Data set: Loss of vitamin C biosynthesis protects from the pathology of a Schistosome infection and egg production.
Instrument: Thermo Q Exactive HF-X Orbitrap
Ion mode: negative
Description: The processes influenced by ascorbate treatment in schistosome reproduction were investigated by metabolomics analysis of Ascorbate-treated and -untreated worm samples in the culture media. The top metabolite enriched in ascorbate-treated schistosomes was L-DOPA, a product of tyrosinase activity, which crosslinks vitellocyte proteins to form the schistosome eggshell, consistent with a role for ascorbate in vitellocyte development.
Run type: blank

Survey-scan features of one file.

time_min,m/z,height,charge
5.26,201.026,2.5e6,1
5.28,130.087,2.3e7,1
5.29,89.024,3.2e7,-
5.29,94.981,4.4e6,-
5.31,237.092,4.2e6,-
5.31,256.236,4.2e6,-
5.33,130.087,2.1e7,-
5.35,186.046,3.0e6,-
5.35,168.836,2.3e6,-
5.37,170.833,6.3e6,1
5.37,212.951,4.0e6,-
5.39,89.024,8.9e7,-
5.39,217.003,3.5e6,-
5.43,94.981,1.4e8,1
5.43,156.991,5.6e6,-
5.45,94.981,1.7e8,1
5.45,89.024,1.1e8,1
5.45,187.042,2.7e7,1
5.45,79.957,1.4e7,-
5.45,186.046,6.7e6,1
5.47,212.951,5.9e6,-
5.47,148.044,2.1e6,-
5.49,156.991,4.8e6,-
5.50,94.981,2.0e8,1
5.50,237.092,2.4e7,-
5.50,79.957,1.5e7,-
5.50,190.969,3.1e6,-
5.52,255.233,2.6e7,-
5.54,94.981,1.8e8,1
5.54,119.035,1.5e7,-
5.54,136.040,1.2e7,1
5.56,94.981,1.4e8,-
5.56,89.025,3.2e7,-
5.58,89.024,2.8e7,-
5.58,79.957,9.5e6,-
5.58,355.062,5.0e6,1
5.58,333.080,2.7e6,1
5.60,239.087,5.5e6,-
5.62,89.024,2.4e7,-
5.64,170.833,8.3e6,1
5.64,168.836,5.3e6,-
5.67,128.036,2.5e7,-
5.67,283.264,1.5e7,-
5.67,237.159,2.0e6,1
5.69,255.233,2.7e7,1
5.69,497.172,1.0e7,1
5.69,116.072,4.6e6,-
5.71,237.091,2.5e8,1
5.71,475.190,7.4e6,1
5.71,513.146,3.0e6,1
5.71,165.019,2.9e6,-
5.75,128.035,3.4e7,1
5.75,150.890,5.3e6,-
5.77,137.987,6.8e6,-
5.77,215.067,4.2e6,1
5.81,171.066,1.0e7,1
5.81,295.050,5.2e6,1
5.81,170.997,4.2e6,-
5.81,134.895,3.7e6,-
5.81,187.098,3.5e6,1
5.81,127.076,2.3e6,1
5.81,167.837,2.1e6,-
5.84,150.890,4.0e6,-
5.86,89.024,1.2e7,-
5.86,96.970,6.8e6,1
5.86,92.928,6.7e6,-
5.88,94.925,4.7e6,-
5.88,208.935,2.0e6,-
5.88,246.057,1.9e6,1
5.90,330.919,2.2e6,1
5.90,258.921,2.0e6,-
5.94,96.970,6.4e6,1
5.94,168.989,5.1e6,-
5.98,135.971,3.0e6,-
6.00,101.061,2.6e6,-
6.02,94.981,5.4e6,-
6.02,89.024,5.3e6,-
6.04,166.054,2.3e6,1
6.04,121.030,1.9e6,-
6.11,119.035,1.0e7,-
6.11,114.056,5.8e6,-
6.11,94.981,4.7e6,1
6.17,119.035,1.0e7,-
6.25,114.056,1.0e7,1
6.25,116.072,9.0e6,1
6.25,135.971,3.2e6,-
6.25,101.061,2.6e6,-
6.32,119.035,1.2e7,-
6.32,168.989,3.4e6,-
6.34,170.833,6.1e6,-
6.36,119.035,1.2e7,-
6.38,237.092,2.6e7,-
6.40,119.035,1.4e7,-
6.40,155.002,6.5e6,-
6.42,215.033,4.4e6,-
6.42,135.971,3.3e6,-
6.44,237.092,3.1e7,1
6.44,170.833,1.1e7,1
6.44,168.836,7.5e6,-
6.44,128.035,6.5e6,1
6.44,174.829,2.3e6,-
6.46,89.024,3.7e6,-
6.48,141.017,1.6e7,-
6.50,119.035,1.4e7,-
6.51,256.236,4.7e6,-
6.53,89.024,3.9e6,-
6.55,215.033,7.3e6,1
6.57,156.991,6.5e6,1
6.63,141.017,2.6e7,1
6.63,217.003,6.0e6,1
6.63,201.026,4.6e6,1
6.67,215.033,5.1e6,-
6.69,89.024,4.6e6,-
6.71,180.067,5.2e6,1
6.78,217.003,2.6e6,-
6.88,172.958,4.6e6,-
6.90,181.072,2.0e6,1
6.92,119.035,1.2e7,-
6.92,135.971,3.7e6,-
7.00,168.836,5.2e6,-
7.00,135.971,3.5e6,-
7.02,119.035,1.4e7,-
7.07,121.030,9.6e6,-
7.09,215.033,3.7e7,1
7.11,166.023,3.6e6,-
7.11,171.066,3.4e6,1
7.13,119.035,1.4e7,-
7.13,155.002,1.2e7,-
7.15,168.989,2.2e6,-
7.17,121.029,1.2e7,-
7.19,168.836,5.5e6,-
7.21,170.833,8.1e6,1
7.23,121.030,1.3e7,-
7.23,156.991,3.7e6,-
7.23,172.958,3.3e6,-
7.25,166.023,5.5e6,-
7.25,94.981,3.0e6,-
7.25,208.935,2.6e6,-
7.26,121.030,1.5e7,-
7.28,89.024,4.0e6,-
7.30,119.035,1.3e7,-
7.30,141.017,1.2e7,-
7.34,215.033,3.6e7,1
7.36,118.051,3.4e6,1
7.36,113.024,2.2e6,-
7.38,179.056,3.8e6,1
7.40,121.030,2.3e7,-
7.40,89.024,3.8e6,1
7.40,156.991,3.0e6,-
7.42,118.051,3.9e6,1
7.42,88.040,2.8e6,-
7.49,121.030,3.2e7,-
7.51,170.833,3.0e6,-
7.53,168.836,2.0e6,-
7.55,101.061,2.3e6,-
7.57,166.023,1.3e7,-
7.63,121.030,5.7e7,1
7.63,155.002,1.5e7,-
7.63,96.970,2.8e6,-
7.65,165.019,2.3e8,1
7.65,122.033,3.6e6,1
7.67,145.062,3.1e7,1
7.70,164.979,2.0e6,1
7.74,119.035,1.3e7,-
7.74,94.981,4.3e6,-
7.76,121.030,3.0e7,-
7.78,94.981,4.4e6,-
7.84,119.035,1.4e7,-
7.84,208.935,8.3e6,-
7.84,146.046,7.8e6,-
7.84,210.932,3.4e6,-
7.84,89.024,2.5e6,-
7.84,131.046,1.9e6,1
7.88,155.002,9.5e6,-
7.89,255.233,2.1e7,-
7.89,101.061,2.0e6,-
7.91,146.046,1.3e7,1
7.95,121.030,2.4e6,-
7.97,208.935,5.9e6,-
7.99,104.035,3.8e6,1
8.01,168.989,3.0e6,-
8.01,101.061,2.2e6,-
8.05,172.958,6.1e6,-
8.09,94.981,3.9e6,-
8.09,170.833,2.3e6,-
8.11,89.024,2.8e6,-
8.15,401.130,3.5e6,1
8.15,377.086,2.5e6,1
8.16,119.035,1.2e7,-
8.16,341.109,2.9e6,1
8.18,208.935,5.0e6,-
8.18,194.906,2.3e6,-
8.20,135.971,2.7e6,-
8.22,146.046,1.7e7,1
8.24,128.035,2.0e6,-
8.30,119.035,1.2e7,-
8.30,89.024,2.7e6,-
8.34,208.935,5.1e6,-
8.34,135.971,2.6e6,-
8.36,119.035,1.3e7,-
8.38,255.233,2.0e7,-
8.40,132.030,7.3e6,1
8.40,168.989,2.7e6,-
8.42,101.061,2.1e6,-
8.43,89.024,2.5e6,-
8.47,94.981,3.2e6,-
8.51,255.233,2.0e7,1
8.51,121.030,1.0e7,-
8.57,165.019,9.8e7,1
8.57,156.991,1.9e6,-
8.59,101.061,2.2e6,-
8.63,121.030,2.6e7,1
8.67,165.019,1.4e8,1
8.67,122.033,2.1e6,-
8.76,119.035,1.2e7,-
8.78,94.981,2.9e6,-
8.78,101.061,2.1e6,-
8.80,121.030,2.7e7,-
8.80,166.023,1.1e7,-
8.80,117.019,3.6e6,1
8.84,119.035,1.3e7,-
8.90,155.002,8.1e6,-
8.92,121.030,2.7e7,-
8.95,119.035,1.3e7,-
8.97,168.989,2.6e6,-
9.01,101.061,2.0e6,-
9.07,94.981,2.8e6,-
9.11,117.019,3.7e6,1
9.15,117.019,4.2e6,1
9.15,96.970,2.5e6,-
9.19,101.061,2.2e6,-
9.22,119.035,1.3e7,-
9.22,94.981,2.9e6,-
9.24,133.014,3.8e6,1
9.24,96.970,2.3e6,-
9.26,121.030,1.4e7,-
9.28,255.233,2.2e7,1
9.28,89.024,2.5e6,-
9.34,96.970,2.3e6,-
9.36,119.035,1.2e7,-
9.36,256.236,3.3e6,-
9.46,94.981,2.8e6,1
9.49,121.030,1.5e7,-
9.51,133.014,5.3e6,1
9.57,119.035,1.2e7,-
9.57,133.014,5.9e6,1
9.61,121.030,1.3e7,-
9.67,255.233,1.7e7,-
9.73,89.024,2.3e6,-
9.73,101.061,2.0e6,1
9.76,121.030,1.2e7,-
9.86,121.030,1.2e7,-
9.88,94.981,2.8e6,-
9.90,119.035,1.3e7,-
9.96,121.030,1.1e7,-
10.00,168.989,2.4e6,-
10.02,255.233,1.9e7,1
10.04,101.061,2.0e6,-
10.04,94.981,2.0e6,-
10.05,119.035,1.3e7,-
10.09,121.030,1.2e7,-
10.09,141.017,6.4e6,-
10.15,168.989,2.6e6,-
10.15,89.024,2.3e6,-
10.19,121.030,1.1e7,-
10.21,96.960,4.2e6,-
10.25,94.981,2.5e6,-
10.31,96.960,9.6e6,-
10.40,121.030,1.1e7,-
10.40,96.960,8.2e6,-
10.40,166.023,4.2e6,-
10.42,119.035,1.2e7,-
10.46,96.960,4.1e7,1
10.48,119.035,1.3e7,-
10.48,252.915,3.1e6,-
10.50,96.960,5.5e7,1
10.50,174.937,2.9e6,-
10.52,96.960,4.7e7,1
10.52,121.030,7.9e6,-
10.54,119.035,1.3e7,-
10.54,94.981,2.3e6,-
10.63,141.017,6.1e6,-
10.67,101.061,2.0e6,-
10.69,121.030,1.0e7,-
10.71,166.023,4.1e6,-
10.73,121.029,1.0e7,-
10.73,141.017,6.3e6,-
10.73,168.989,2.0e6,-
10.79,89.024,2.3e6,-
10.83,119.035,1.2e7,-
10.83,121.030,9.4e6,-
10.86,172.958,2.6e6,-
10.86,89.024,2.4e6,-
10.86,101.061,2.1e6,-
10.90,94.981,2.4e6,-
10.94,121.029,9.5e6,-
10.96,191.020,1.5e7,-
10.96,166.023,3.7e6,-
10.98,255.233,2.1e7,-
10.98,94.981,2.2e6,-
10.98,168.989,2.0e6,-
11.00,141.017,5.9e6,-
11.00,89.024,2.3e6,-
11.02,191.020,1.5e7,1
11.08,155.002,6.0e6,-
11.08,116.928,2.4e6,-
11.10,119.035,1.3e7,-
11.10,166.023,2.7e6,-
11.12,194.906,7.6e6,-
11.17,101.061,1.9e6,-
11.19,194.906,9.1e6,-
11.27,121.030,9.7e6,-
11.27,116.928,4.5e6,-
11.27,166.023,3.4e6,-
11.29,119.035,1.2e7,-
11.37,256.236,3.6e6,-
11.37,89.024,2.4e6,-
11.39,119.035,1.1e7,-
11.39,116.929,5.0e6,-
11.44,116.929,5.7e6,-
11.44,166.023,3.3e6,-
11.46,101.061,1.9e6,-
11.48,194.906,1.2e7,-
11.48,141.017,5.8e6,-
11.48,94.981,2.3e6,-
11.60,166.023,3.3e6,-
11.60,195.906,2.7e6,-
11.62,194.906,1.9e7,1
11.62,121.029,9.8e6,-
11.62,141.017,6.6e6,-
11.62,272.883,3.5e6,-
11.66,172.958,1.9e6,-
11.68,119.035,1.1e7,-
11.69,89.024,2.4e6,-
11.71,119.035,1.2e7,-
11.71,116.929,8.3e6,-
11.75,194.906,1.7e7,-
11.75,166.023,3.1e6,-
11.77,121.030,8.0e6,-
11.81,194.906,1.4e7,-
11.81,119.035,1.1e7,-
11.81,121.029,8.7e6,-
11.81,116.929,7.6e6,-
11.83,166.023,4.1e6,-
11.85,119.035,1.2e7,-
11.85,121.029,1.1e7,-
11.93,89.024,2.5e6,-
11.93,172.958,2.4e6,-
11.93,168.989,2.0e6,-
11.98,94.981,1.9e6,-
12.00,119.035,1.2e7,-
12.02,195.906,2.5e6,-
12.06,116.928,1.1e7,-
12.08,89.024,2.6e6,-
12.20,116.928,1.9e7,-
12.21,145.098,3.0e6,1
12.23,116.929,1.7e7,-
12.23,195.906,5.5e6,1
12.23,134.895,4.6e6,-
12.25,194.906,3.9e7,1
12.25,272.883,6.2e6,-
12.25,166.023,3.4e6,-
12.25,192.911,1.9e6,-
12.27,119.035,1.2e7,-
12.27,179.014,2.9e6,-
12.31,121.029,8.3e6,1
12.37,179.014,2.9e6,-
12.39,116.929,1.2e7,-
12.39,94.981,2.1e6,-
12.43,119.035,1.3e7,-
12.46,119.035,1.3e7,-
12.48,256.236,3.2e6,-
12.52,119.035,1.1e7,-
12.52,173.104,3.4e6,-
12.52,94.981,1.9e6,-
12.58,221.025,2.6e6,-
12.58,94.981,2.1e6,-
12.62,173.104,3.7e6,1
12.66,119.035,1.2e7,-
12.66,116.928,6.1e6,-
12.68,255.233,1.7e7,-
12.69,121.030,9.4e6,-
12.85,221.025,2.9e6,-
12.87,166.023,3.4e6,-
12.87,94.981,1.9e6,-
12.91,255.233,1.7e7,-
12.91,119.035,1.2e7,1
12.94,221.025,2.8e6,-
13.02,119.035,1.2e7,-
13.04,121.030,8.5e6,-
13.04,89.024,2.4e6,-
13.06,166.023,3.9e6,1
13.06,116.929,3.7e6,-
13.12,221.025,3.1e6,-
13.18,256.236,3.1e6,-
13.18,89.024,2.3e6,-
13.21,94.981,1.9e6,-
13.31,165.019,4.8e7,1
13.31,121.030,1.2e7,-
13.31,194.906,9.1e6,-
